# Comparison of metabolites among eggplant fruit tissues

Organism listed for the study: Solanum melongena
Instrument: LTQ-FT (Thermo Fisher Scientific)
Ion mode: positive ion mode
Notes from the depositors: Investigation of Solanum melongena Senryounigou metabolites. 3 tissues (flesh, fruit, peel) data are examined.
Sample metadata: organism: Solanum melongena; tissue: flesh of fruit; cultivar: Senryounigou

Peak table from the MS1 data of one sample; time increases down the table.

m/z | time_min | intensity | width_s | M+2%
1139.482 | 42.56 | 9.6e2 | 34 | -
1141.707 | 42.60 | 1.6e3 | 53 | -
1118.627 | 42.60 | 9.6e2 | 31 | -
709.449 | 42.60 | 8.5e2 | 36 | -
872.538 | 42.65 | 1.7e3 | 10 | -
610.260 | 42.65 | 1.4e3 | 199 | -
1124.820 | 42.65 | 1.2e3 | 45 | -
610.248 | 42.65 | 7.1e2 | 35 | -
1125.559 | 42.65 | 6.1e2 | 33 | -
1132.660 | 42.69 | 1.1e3 | 69 | -
236.180 | 42.69 | 9.5e2 | 121 | -
376.019 | 42.74 | 2.3e3 | 21 | -
304.641 | 42.74 | 1.4e3 | 161 | -
1119.632 | 42.74 | 1.1e3 | 76 | -
1125.744 | 42.74 | 1.1e3 | 47 | -
378.016 | 42.83 | 2.5e3 | 29 | -
380.023 | 42.83 | 1.5e3 | 58 | -
739.511 | 42.83 | 1.2e3 | 33 | -
1141.745 | 42.83 | 1.1e3 | 54 | -
1123.476 | 42.83 | 1.0e3 | 41 | -
711.476 | 42.83 | 7.1e2 | 24 | -
377.041 | 42.87 | 2.1e3 | 135 | -
405.197 | 42.87 | 7.0e2 | 19 | -
391.284 | 42.92 | 2.2e3 | 64 | -
1494.460 | 42.92 | 1.2e3 | 28 | -
610.270 | 42.92 | 9.1e2 | 45 | -
571.472 | 42.92 | 7.8e2 | 22 | -
561.832 | 42.92 | 6.8e2 | 17 | -
1104.708 | 42.97 | 1.1e3 | 97 | -
377.028 | 42.97 | 9.1e2 | 30 | -
702.474 | 42.97 | 9.0e2 | 49 | -
610.234 | 42.97 | 8.2e2 | 64 | -
1125.518 | 42.97 | 7.4e2 | 49 | -
380.018 | 42.97 | 6.4e2 | 25 | -
1123.593 | 43.01 | 1.7e3 | 74 | -
760.513 | 43.01 | 1.1e3 | 25 | -
309.998 | 43.01 | 1.1e3 | 46 | -
188.018 | 43.01 | 9.6e2 | 14 | -
1134.835 | 43.01 | 8.9e2 | 39 | -
1147.759 | 43.06 | 6.2e2 | 17 | -
